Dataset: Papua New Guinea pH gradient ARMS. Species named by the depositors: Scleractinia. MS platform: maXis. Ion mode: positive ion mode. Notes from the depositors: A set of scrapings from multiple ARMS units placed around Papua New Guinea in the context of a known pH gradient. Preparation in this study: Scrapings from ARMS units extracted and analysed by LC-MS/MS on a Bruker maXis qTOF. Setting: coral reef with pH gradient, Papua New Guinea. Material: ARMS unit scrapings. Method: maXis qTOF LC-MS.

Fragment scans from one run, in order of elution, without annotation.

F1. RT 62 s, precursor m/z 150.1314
{"peaks": {"94.060": 176,"103.053": 49,"116.933": 108,"120.063": 118,"120.079": 167,"121.083": 155,"122.016": 152,"122.097": 114,"134.096": 847,"134.917": 96,"134.942": 164,"135.102": 999,"136.104": 291,"148.109": 176,"150.129": 114}}

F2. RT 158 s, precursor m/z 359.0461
{"peaks": {"148.076": 68,"223.926": 95,"226.270": 57,"226.989": 561,"228.989": 999,"231.945": 108,"251.008": 111,"254.895": 79,"277.012": 70,"284.874": 68,"308.041": 74,"316.029": 59,"316.868": 93,"330.223": 65,"331.226": 70,"338.924": 77}}

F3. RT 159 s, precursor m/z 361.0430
{"peaks": {"103.037": 82,"148.071": 107,"161.080": 73,"162.090": 82,"192.925": 87,"215.103": 100,"221.123": 90,"225.121": 60,"226.872": 70,"226.989": 515,"228.957": 132,"228.991": 999,"229.994": 78,"235.117": 62,"240.900": 97,"243.947": 67,"259.933": 83,"269.006": 82,"295.191": 68,"299.859": 72,"314.202": 75,"359.250": 95}}

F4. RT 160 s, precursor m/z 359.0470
{"peaks": {"112.082": 102,"140.899": 104,"148.071": 231,"164.909": 87,"178.932": 81,"188.913": 124,"193.929": 137,"226.991": 999,"228.006": 118,"228.988": 964,"229.990": 183,"235.065": 89,"246.990": 126,"247.848": 104,"270.993": 85,"313.204": 94,"320.847": 100,"323.398": 89,"334.246": 96,"349.118": 102,"351.872": 89,"359.042": 126}}

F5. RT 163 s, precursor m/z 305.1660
{"peaks": {"93.075": 915,"120.081": 542,"129.037": 407,"140.914": 423,"188.916": 864,"194.971": 965,"198.911": 508,"205.859": 949,"210.936": 813,"216.909": 508,"227.877": 407,"228.897": 864,"244.915": 779,"245.888": 745,"252.944": 644,"265.086": 999,"287.882": 830}}

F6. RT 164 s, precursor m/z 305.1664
{"peaks": {"110.068": 732,"130.929": 605,"145.904": 774,"161.885": 591,"172.862": 760,"188.910": 605,"189.888": 816,"194.898": 760,"200.923": 577,"210.055": 493,"216.917": 380,"219.941": 732,"222.900": 633,"226.902": 577,"234.940": 493,"237.872": 788,"244.953": 718,"259.805": 296,"263.905": 999,"279.030": 591}}

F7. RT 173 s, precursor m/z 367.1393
{"peaks": {"145.018": 257,"162.065": 144,"189.041": 315,"207.054": 371,"214.946": 134,"215.066": 217,"225.059": 136,"233.067": 999,"245.109": 151,"251.078": 172,"252.082": 149,"274.092": 166,"277.093": 353,"278.100": 159,"278.904": 169,"287.079": 129,"288.014": 146,"289.898": 129,"297.902": 139,"300.133": 129,"321.116": 315,"359.239": 141}}

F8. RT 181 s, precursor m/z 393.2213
{"peaks": {"149.020": 525,"180.916": 589,"181.021": 678,"182.997": 794,"188.916": 461,"200.946": 640,"215.019": 602,"216.923": 691,"222.897": 691,"223.099": 564,"236.921": 474,"245.137": 640,"251.904": 538,"252.948": 500,"256.910": 640,"274.936": 999,"281.105": 564,"284.821": 742,"302.890": 717,"309.146": 538,"333.258": 614,"370.879": 512}}

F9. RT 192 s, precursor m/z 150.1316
{"peaks": {"90.981": 157,"104.980": 111,"106.049": 113,"106.067": 143,"107.072": 130,"108.087": 150,"119.071": 125,"120.078": 155,"122.089": 148,"122.946": 133,"134.096": 723,"135.103": 999,"135.126": 187,"136.107": 221}}

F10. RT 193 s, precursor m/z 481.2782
{"peaks": {"117.996": 625,"194.926": 625,"202.036": 812,"221.132": 827,"247.085": 843,"254.031": 625,"263.084": 797,"270.954": 765,"290.112": 749,"290.888": 859,"300.922": 671,"316.914": 625,"322.883": 734,"322.919": 719,"324.233": 671,"349.926": 859,"374.163": 687,"389.174": 890,"410.196": 999,"414.865": 781,"442.846": 765,"471.070": 749}}

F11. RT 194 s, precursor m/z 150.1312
{"peaks": {"92.058": 85,"93.071": 115,"103.057": 83,"105.965": 96,"106.065": 73,"106.907": 69,"108.077": 89,"110.936": 77,"116.065": 75,"117.070": 81,"120.077": 153,"123.074": 65,"133.083": 91,"134.096": 999,"135.102": 712,"135.128": 97,"135.143": 64,"136.107": 270,"136.873": 61,"148.112": 72,"150.128": 263}}

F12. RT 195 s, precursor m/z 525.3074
{"peaks": {"107.963": 620,"220.928": 658,"306.879": 670,"337.888": 911,"340.005": 721,"375.126": 810,"380.969": 670,"383.408": 848,"405.923": 607,"414.209": 620,"424.212": 544,"424.807": 747,"435.190": 531,"447.179": 595,"452.159": 531,"454.931": 620,"463.193": 999,"464.196": 923,"478.138": 569,"480.970": 607,"481.180": 721,"509.148": 632}}

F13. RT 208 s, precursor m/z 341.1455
{"peaks": {"112.992": 41,"120.054": 90,"135.064": 438,"136.072": 115,"193.084": 52,"216.932": 40,"242.095": 59,"257.100": 999,"258.102": 134,"329.966": 41}}

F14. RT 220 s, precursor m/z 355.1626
{"peaks": {"121.064": 63,"135.065": 308,"136.066": 119,"181.010": 64,"207.135": 73,"223.084": 63,"225.101": 65,"227.052": 75,"236.915": 66,"244.113": 58,"253.098": 63,"257.101": 999,"258.105": 217,"269.125": 113,"270.146": 58,"271.110": 65,"273.111": 73,"285.090": 73,"292.112": 65,"306.897": 60,"307.176": 60,"339.186": 69}}

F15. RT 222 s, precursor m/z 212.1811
{"peaks": {"93.069": 124,"97.066": 109,"98.073": 143,"109.099": 297,"110.098": 239,"110.949": 141,"111.100": 113,"112.088": 122,"114.126": 299,"115.130": 117,"118.068": 111,"124.111": 135,"126.126": 600,"131.052": 135,"135.111": 122,"140.916": 132,"152.052": 135,"152.141": 999,"154.130": 135,"170.150": 250,"174.034": 113,"194.171": 107}}

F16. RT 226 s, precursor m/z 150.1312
{"peaks": {"55.080": 70,"91.056": 93,"93.067": 56,"116.928": 70,"117.068": 45,"119.075": 60,"120.082": 243,"121.084": 45,"122.060": 44,"133.085": 71,"134.096": 610,"135.103": 999,"136.107": 168,"137.946": 60}}

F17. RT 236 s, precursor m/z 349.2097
{"peaks": {"100.995": 451,"108.086": 444,"119.085": 700,"135.079": 500,"147.117": 541,"148.114": 506,"149.093": 999,"151.070": 694,"155.088": 805,"159.078": 465,"163.075": 465,"179.067": 492,"189.092": 832,"215.110": 645,"225.132": 652,"225.164": 465,"229.162": 492,"239.175": 784,"249.167": 458,"267.169": 790,"301.189": 666,"347.174": 486}}

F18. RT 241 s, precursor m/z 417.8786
{"peaks": {"134.008": 179,"142.981": 182,"195.949": 219,"201.898": 182,"212.981": 144,"213.030": 211,"250.938": 165,"253.048": 156,"261.879": 185,"289.896": 176,"291.889": 413,"293.873": 170,"293.897": 318,"327.801": 147,"334.337": 150,"354.779": 185,"355.782": 326,"357.783": 999,"359.780": 205,"370.812": 502,"372.808": 609,"417.874": 182}}

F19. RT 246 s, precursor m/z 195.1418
{"peaks": {"101.945": 86,"105.065": 67,"108.994": 81,"111.006": 65,"114.887": 65,"119.054": 74,"119.088": 58,"119.926": 79,"123.111": 76,"130.056": 83,"132.067": 999,"133.071": 212,"135.058": 76,"145.074": 435,"146.080": 88,"147.085": 60,"152.947": 76,"159.091": 137,"166.860": 60,"173.108": 65,"175.115": 72,"187.116": 128}}

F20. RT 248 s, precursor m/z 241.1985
{"peaks": {"95.088": 185,"97.068": 206,"97.992": 192,"105.067": 302,"110.093": 237,"120.091": 323,"121.097": 189,"124.109": 209,"136.106": 288,"142.078": 185,"146.027": 196,"150.127": 285,"153.124": 199,"157.104": 220,"173.124": 206,"175.138": 254,"176.143": 220,"187.992": 209,"197.126": 209,"211.180": 999,"212.176": 395,"213.045": 199}}

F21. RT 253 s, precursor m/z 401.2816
{"peaks": {"107.969": 724,"136.915": 810,"152.054": 579,"165.058": 680,"175.062": 796,"202.062": 869,"205.902": 724,"215.939": 608,"223.872": 651,"233.104": 608,"236.869": 608,"241.096": 680,"272.943": 854,"275.857": 622,"277.904": 782,"296.142": 999,"320.841": 608,"345.910": 753,"346.154": 695,"351.003": 651,"380.017": 695,"399.019": 593}}

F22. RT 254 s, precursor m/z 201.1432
{"peaks": {"63.940": 94,"96.935": 83,"97.989": 77,"98.987": 91,"101.949": 222,"115.954": 80,"122.948": 100,"123.885": 89,"131.056": 168,"132.067": 805,"134.082": 85,"142.978": 85,"145.075": 457,"146.079": 145,"157.072": 205,"158.967": 202,"159.088": 235,"171.090": 999,"172.095": 172,"173.106": 111,"176.981": 138,"187.119": 213}}

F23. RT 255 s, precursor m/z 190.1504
{"peaks": {"97.970": 100,"100.081": 93,"108.068": 497,"109.068": 200,"118.915": 95,"118.997": 108,"121.074": 344,"126.966": 88,"127.100": 105,"132.067": 999,"133.072": 182,"134.045": 129,"134.070": 127,"134.096": 107,"135.093": 131,"145.075": 236,"149.017": 103,"149.124": 124,"152.013": 119,"177.142": 89,"181.128": 107,"187.123": 93}}

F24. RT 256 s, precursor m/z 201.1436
{"peaks": {"96.939": 179,"101.947": 278,"105.053": 175,"112.955": 218,"114.958": 265,"122.948": 275,"126.014": 255,"132.069": 814,"133.072": 175,"138.941": 175,"142.060": 189,"145.077": 999,"157.072": 331,"158.964": 185,"159.031": 175,"170.079": 202,"171.089": 625,"172.095": 169,"176.983": 182,"183.032": 179,"184.094": 169,"185.106": 486}}

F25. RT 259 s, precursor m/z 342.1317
{"peaks": {"95.059": 117,"99.076": 103,"135.065": 239,"136.071": 110,"163.070": 122,"167.084": 122,"188.921": 129,"189.052": 101,"205.054": 147,"220.079": 999,"221.085": 243,"227.169": 110,"236.092": 106,"241.084": 115,"247.063": 99,"267.996": 124,"268.160": 158,"270.116": 126,"271.127": 99,"282.839": 96,"288.101": 94,"298.902": 124}}

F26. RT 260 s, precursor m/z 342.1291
{"peaks": {"132.904": 121,"135.038": 133,"135.066": 148,"158.066": 136,"158.946": 142,"185.040": 192,"205.100": 136,"217.982": 157,"220.083": 999,"222.994": 157,"223.066": 121,"237.074": 115,"259.112": 124,"266.920": 183,"270.122": 165,"280.861": 142,"282.029": 183,"314.135": 133,"325.872": 142,"327.877": 151,"340.357": 121,"342.130": 180}}

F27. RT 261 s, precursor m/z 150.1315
{"peaks": {"99.934": 75,"106.065": 48,"107.068": 63,"107.916": 46,"108.070": 61,"110.089": 42,"116.935": 53,"117.069": 68,"120.080": 232,"122.095": 52,"124.016": 53,"134.095": 601,"135.103": 999,"136.107": 164}}

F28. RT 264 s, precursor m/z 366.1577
{"peaks": {"98.067": 129,"107.051": 102,"158.062": 131,"161.068": 131,"173.137": 129,"174.089": 108,"186.068": 120,"186.103": 106,"188.924": 205,"200.070": 133,"202.082": 126,"213.008": 147,"214.088": 137,"216.111": 110,"231.049": 114,"231.906": 135,"244.107": 999,"245.109": 214,"246.116": 143,"259.202": 129,"287.909": 104,"323.238": 112}}

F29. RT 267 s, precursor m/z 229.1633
{"peaks": {"100.955": 717,"103.029": 900,"115.074": 732,"123.120": 859,"124.988": 844,"131.043": 788,"131.068": 732,"151.077": 816,"155.981": 788,"156.076": 774,"167.081": 647,"168.114": 942,"173.131": 717,"176.116": 647,"179.028": 591,"180.108": 999,"183.117": 690,"189.041": 647,"192.077": 647,"204.952": 591,"212.131": 887,"217.154": 859}}

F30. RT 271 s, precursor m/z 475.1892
{"peaks": {"107.963": 41,"123.047": 54,"200.053": 43,"236.924": 48,"241.107": 98,"261.112": 42,"269.101": 206,"270.118": 40,"271.820": 42,"314.922": 40,"327.142": 43,"343.298": 45,"353.138": 95,"354.139": 48,"387.143": 42,"390.148": 46,"391.138": 999,"391.189": 76,"391.321": 41,"392.144": 171,"393.144": 54,"437.672": 49}}

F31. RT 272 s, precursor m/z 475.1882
{"peaks": {"135.044": 53,"160.982": 60,"172.078": 53,"221.026": 63,"242.086": 64,"253.099": 67,"261.106": 51,"269.103": 174,"277.102": 81,"299.894": 50,"335.007": 52,"342.369": 62,"353.128": 85,"359.152": 50,"359.190": 65,"391.140": 999,"391.344": 73,"392.142": 142,"394.169": 61,"397.951": 50,"399.982": 55,"407.167": 52}}

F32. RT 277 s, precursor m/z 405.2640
{"peaks": {"125.974": 110,"135.042": 150,"147.075": 89,"177.913": 108,"202.145": 85,"213.107": 97,"214.118": 999,"215.131": 128,"216.160": 80,"232.127": 117,"247.007": 91,"247.123": 80,"249.026": 108,"264.973": 89,"265.132": 115,"277.172": 100,"278.878": 102,"292.892": 113,"322.137": 97,"343.196": 84,"345.079": 85,"403.322": 84}}

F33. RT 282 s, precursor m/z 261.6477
{"peaks": {"121.103": 775,"131.995": 737,"142.041": 600,"143.995": 700,"148.959": 562,"153.026": 725,"155.074": 512,"167.013": 587,"178.062": 637,"185.120": 637,"188.091": 999,"188.969": 712,"197.011": 787,"198.009": 575,"205.167": 524,"212.091": 712,"215.976": 687,"236.944": 637,"251.082": 737,"253.131": 700,"253.202": 512,"254.191": 562}}

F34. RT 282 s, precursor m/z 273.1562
{"peaks": {"105.069": 999,"116.063": 449,"151.034": 442,"186.996": 619,"197.111": 897,"204.091": 489,"204.126": 775,"208.111": 462,"209.088": 482,"211.952": 449,"221.047": 469,"223.099": 462,"229.124": 482,"244.131": 503,"253.135": 829}}

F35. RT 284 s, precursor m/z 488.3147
{"peaks": {"107.970": 407,"133.019": 377,"145.062": 511,"152.070": 385,"157.097": 414,"166.119": 392,"189.053": 355,"193.089": 340,"255.025": 503,"264.889": 392,"269.107": 340,"289.096": 414,"303.067": 348,"327.942": 392,"335.890": 466,"337.252": 481,"350.113": 370,"391.134": 711,"413.258": 999,"439.924": 525,"464.108": 348,"471.283": 518}}

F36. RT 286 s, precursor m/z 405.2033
{"peaks": {"107.964": 187,"121.084": 234,"129.065": 297,"156.079": 999,"173.093": 240,"199.111": 187,"239.140": 250,"241.063": 215,"242.918": 183,"246.945": 218,"281.079": 183,"293.905": 183,"294.140": 190,"300.140": 199,"305.102": 193,"313.146": 193,"314.143": 231,"316.094": 300,"328.163": 205,"348.154": 190,"403.274": 266,"405.204": 360}}

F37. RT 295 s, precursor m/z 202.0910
{"peaks": {"101.949": 43,"115.054": 999,"116.055": 165,"140.048": 45,"141.056": 124,"142.063": 424,"143.067": 166,"169.052": 64,"170.058": 354,"171.060": 62}}

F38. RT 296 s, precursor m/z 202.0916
{"peaks": {"96.935": 78,"98.968": 93,"115.053": 999,"116.055": 237,"130.059": 80,"132.074": 111,"134.059": 93,"140.047": 85,"140.956": 118,"141.051": 81,"141.953": 76,"142.064": 564,"143.067": 197,"144.074": 76,"158.972": 95,"163.032": 114,"169.048": 88,"170.059": 326,"171.061": 137,"171.085": 121,"179.096": 104,"187.132": 104}}

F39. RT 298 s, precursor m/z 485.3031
{"peaks": {"111.113": 694,"203.108": 832,"207.161": 569,"211.011": 610,"224.135": 596,"233.154": 582,"245.087": 666,"246.929": 791,"249.104": 582,"254.197": 652,"316.791": 569,"323.106": 624,"354.859": 555,"363.109": 735,"387.089": 805,"407.196": 694,"411.674": 999,"413.052": 569,"421.991": 638,"422.801": 652,"450.245": 569,"466.276": 666}}

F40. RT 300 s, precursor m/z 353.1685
{"peaks": {"97.064": 602,"122.087": 720,"130.091": 749,"147.114": 999,"151.019": 749,"161.041": 647,"178.027": 691,"188.921": 778,"191.122": 925,"201.910": 514,"201.944": 691,"202.150": 882,"203.037": 514,"209.085": 999,"221.109": 514,"223.915": 691,"229.883": 734,"237.035": 588,"248.872": 749,"267.122": 588,"278.937": 778,"294.007": 691}}

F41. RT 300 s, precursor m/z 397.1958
{"peaks": {"95.046": 401,"107.964": 628,"136.919": 643,"161.923": 409,"201.048": 386,"203.040": 492,"205.909": 393,"206.920": 325,"209.108": 393,"220.110": 439,"225.075": 341,"228.061": 371,"231.900": 371,"237.958": 545,"254.159": 341,"258.918": 454,"277.202": 386,"278.914": 439,"282.091": 454,"307.124": 325,"311.140": 999,"361.163": 318}}

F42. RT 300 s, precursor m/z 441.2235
{"peaks": {"113.062": 840,"116.050": 926,"126.053": 883,"157.098": 651,"181.965": 651,"195.024": 680,"200.031": 955,"201.006": 680,"224.102": 897,"248.072": 811,"250.010": 897,"251.135": 680,"251.167": 738,"253.076": 695,"260.146": 999,"262.736": 651,"288.927": 782,"293.918": 854,"330.159": 811,"358.166": 622,"390.330": 753,"400.111": 637}}

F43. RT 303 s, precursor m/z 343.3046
{"peaks": {"114.105": 118,"123.121": 158,"135.068": 118,"147.082": 145,"149.022": 149,"157.102": 127,"166.938": 197,"169.100": 147,"184.952": 142,"190.987": 113,"194.965": 142,"196.127": 133,"200.019": 122,"201.133": 174,"214.964": 129,"235.945": 124,"240.231": 999,"252.951": 118,"254.155": 113,"255.051": 142,"261.187": 127,"285.070": 131}}

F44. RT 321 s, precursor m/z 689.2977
{"peaks": {"132.987": 879,"211.062": 641,"249.154": 671,"251.108": 835,"288.914": 999,"362.085": 790,"417.922": 641,"418.236": 671,"422.835": 686,"480.987": 805,"486.854": 805,"495.215": 715,"496.201": 671,"506.833": 894,"534.928": 641,"541.012": 715,"553.190": 939,"657.245": 745,"657.784": 730,"659.996": 760,"665.298": 760,"687.367": 790}}

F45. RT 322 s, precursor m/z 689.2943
{"peaks": {"147.097": 575,"191.176": 757,"249.182": 590,"299.113": 575,"336.236": 651,"350.899": 712,"354.847": 999,"401.237": 757,"413.197": 575,"434.883": 893,"448.860": 848,"453.162": 696,"455.236": 651,"482.123": 772,"510.825": 848,"529.997": 560,"556.120": 727,"557.172": 787,"560.790": 590,"566.863": 939,"615.835": 575,"629.262": 666}}

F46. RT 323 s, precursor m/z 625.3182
{"peaks": {"147.100": 595,"150.130": 649,"158.956": 659,"216.912": 531,"236.925": 521,"289.140": 595,"289.266": 500,"327.046": 553,"404.890": 542,"413.186": 627,"415.211": 574,"505.434": 542,"506.244": 542,"507.252": 584,"540.177": 542,"544.436": 595,"565.280": 999,"567.310": 531,"615.299": 680,"616.514": 584,"622.046": 574,"623.481": 521}}

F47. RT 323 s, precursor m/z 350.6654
{"peaks": {"98.984": 841,"129.126": 809,"138.066": 873,"155.086": 936,"156.983": 856,"178.997": 856,"180.101": 920,"181.080": 999,"198.096": 809,"203.142": 951,"222.140": 999,"225.164": 825,"231.134": 825,"241.088": 873,"259.123": 809,"263.896": 951,"265.106": 873,"275.164": 825,"277.116": 904,"280.979": 920,"313.186": 873,"314.179": 920}}

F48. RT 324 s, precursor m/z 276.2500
{"peaks": {"93.027": 222,"101.950": 246,"122.111": 194,"123.103": 226,"133.100": 214,"147.114": 238,"151.043": 218,"157.103": 194,"161.116": 214,"163.029": 238,"176.942": 226,"179.160": 198,"190.133": 999,"193.188": 238,"205.150": 198,"206.165": 289,"226.882": 206,"234.220": 448,"235.218": 373,"236.227": 238,"247.117": 218,"269.773": 198}}

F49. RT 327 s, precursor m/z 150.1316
{"peaks": {"93.065": 42,"105.063": 43,"106.065": 50,"107.065": 44,"120.079": 202,"121.085": 85,"134.096": 550,"135.103": 999,"135.901": 42,"136.107": 201,"137.106": 40,"148.112": 41}}

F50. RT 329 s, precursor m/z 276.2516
{"peaks": {"93.065": 64,"95.086": 63,"107.084": 73,"114.124": 53,"119.084": 139,"121.099": 102,"133.101": 145,"143.079": 53,"145.019": 55,"146.109": 56,"147.115": 63,"149.120": 95,"150.124": 94,"152.944": 55,"154.160": 60,"164.138": 58,"192.173": 109,"205.197": 65,"212.946": 60,"217.167": 54,"234.220": 999,"235.223": 233}}

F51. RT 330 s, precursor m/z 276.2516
{"peaks": {"91.050": 80,"99.984": 64,"108.082": 65,"114.863": 83,"119.088": 59,"121.099": 92,"122.089": 68,"125.972": 84,"133.103": 65,"134.097": 88,"147.111": 68,"149.117": 73,"150.098": 79,"150.126": 140,"162.919": 74,"192.175": 124,"200.140": 77,"234.218": 999,"235.221": 596,"243.194": 61,"259.209": 66,"260.210": 59}}

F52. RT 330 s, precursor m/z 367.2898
{"peaks": {"105.068": 126,"109.100": 145,"145.014": 118,"197.200": 999,"206.928": 142,"221.151": 164,"232.947": 164,"236.105": 172,"239.117": 148,"255.124": 142,"256.949": 113,"273.918": 124,"278.868": 115,"281.260": 666,"282.262": 113,"283.226": 210,"285.221": 140,"290.119": 201,"309.172": 169,"310.173": 118,"319.144": 110,"328.108": 118}}

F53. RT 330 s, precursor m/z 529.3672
{"peaks": {"107.966": 770,"156.101": 727,"191.139": 842,"240.165": 813,"256.091": 756,"278.130": 713,"304.143": 613,"358.207": 727,"359.202": 813,"372.245": 999,"375.080": 742,"388.802": 671,"391.247": 871,"398.095": 613,"408.374": 628,"418.168": 628,"420.357": 742,"429.142": 671,"473.087": 642,"484.251": 742,"509.321": 871,"526.180": 899}}

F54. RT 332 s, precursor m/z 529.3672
{"peaks": {"109.104": 728,"139.968": 619,"180.935": 597,"189.135": 999,"191.102": 695,"259.946": 641,"309.255": 553,"318.184": 543,"327.035": 728,"327.236": 619,"327.942": 565,"332.042": 706,"359.209": 586,"362.878": 641,"373.232": 608,"392.886": 553,"394.853": 543,"410.907": 662,"456.129": 597,"467.200": 608,"500.225": 738,"526.996": 673}}

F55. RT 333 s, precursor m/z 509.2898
{"peaks": {"138.998": 562,"139.113": 587,"195.057": 512,"203.051": 612,"217.196": 574,"225.050": 549,"240.189": 749,"240.260": 599,"259.068": 999,"266.933": 662,"312.800": 574,"328.887": 524,"332.957": 487,"347.211": 674,"348.224": 549,"355.673": 799,"397.916": 587,"404.153": 512,"433.167": 562,"457.499": 625,"489.049": 549,"507.250": 687}}

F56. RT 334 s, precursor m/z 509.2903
{"peaks": {"107.968": 670,"121.095": 696,"129.069": 746,"158.959": 556,"173.075": 746,"203.045": 519,"235.127": 999,"243.905": 519,"293.045": 670,"293.173": 544,"316.790": 809,"317.169": 556,"325.133": 531,"334.895": 607,"336.949": 569,"339.291": 721,"419.231": 771,"435.158": 620,"443.257": 556,"451.263": 708,"505.420": 569,"507.283": 607}}

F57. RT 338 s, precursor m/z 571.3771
{"peaks": {"173.014": 806,"209.104": 806,"217.079": 628,"256.846": 725,"272.128": 935,"298.965": 677,"307.197": 983,"322.876": 886,"350.888": 838,"367.033": 693,"368.846": 902,"386.145": 967,"394.279": 902,"409.129": 870,"412.202": 709,"413.225": 822,"427.239": 725,"434.671": 741,"437.194": 999,"444.066": 757,"459.220": 741,"511.347": 790}}

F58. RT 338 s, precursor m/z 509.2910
{"peaks": {"195.104": 951,"201.127": 547,"236.046": 761,"236.915": 678,"249.186": 559,"249.912": 547,"252.189": 785,"277.075": 654,"284.059": 595,"302.167": 547,"329.201": 642,"336.861": 523,"363.151": 749,"393.316": 607,"397.229": 583,"401.140": 571,"425.797": 559,"428.194": 654,"432.277": 559,"451.179": 702,"490.146": 999,"507.288": 547}}

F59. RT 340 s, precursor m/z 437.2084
{"peaks": {"117.060": 324,"124.993": 296,"129.988": 296,"135.075": 340,"154.121": 285,"178.005": 269,"178.173": 335,"188.077": 329,"188.132": 302,"203.136": 285,"207.018": 373,"229.123": 368,"237.142": 346,"245.053": 302,"259.088": 280,"262.040": 313,"268.911": 263,"271.998": 450,"303.114": 999,"325.830": 269,"363.030": 384,"370.672": 302}}

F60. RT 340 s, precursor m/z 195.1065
{"peaks": {"93.044": 95,"95.050": 569,"110.035": 75,"115.055": 97,"117.999": 92,"121.027": 999,"121.085": 84,"122.031": 77,"126.973": 71,"128.105": 80,"139.040": 69,"149.059": 172,"150.057": 71,"167.073": 72,"168.079": 100,"170.059": 48,"181.043": 95}}

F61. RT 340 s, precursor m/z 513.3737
{"peaks": {"133.010": 182,"184.070": 169,"203.008": 185,"209.036": 185,"217.141": 194,"230.952": 172,"231.001": 238,"263.130": 219,"266.901": 197,"294.078": 182,"345.238": 999,"346.240": 285,"347.240": 197,"373.231": 182,"429.298": 326,"430.298": 301,"432.294": 175,"437.178": 188,"437.228": 179,"443.082": 216,"453.257": 185,"511.287": 247}}

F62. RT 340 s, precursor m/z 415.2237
{"peaks": {"91.055": 121,"99.045": 90,"103.053": 134,"108.092": 100,"119.085": 999,"120.086": 287,"129.059": 113,"135.035": 96,"135.079": 128,"146.996": 106,"152.893": 111,"170.030": 92,"175.914": 113,"219.098": 89,"220.946": 109,"222.977": 94,"246.042": 109,"293.914": 89,"294.854": 92,"306.204": 96,"326.035": 96,"368.220": 119}}

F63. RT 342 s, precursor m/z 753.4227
{"peaks": {"158.964": 61,"216.936": 46,"235.094": 47,"281.129": 42,"305.915": 43,"339.189": 46,"344.942": 45,"415.885": 46,"417.215": 48,"435.312": 53,"437.194": 999,"438.198": 285,"439.205": 143,"454.249": 43,"461.245": 50,"491.182": 43,"548.832": 51,"625.764": 48,"732.292": 40}}
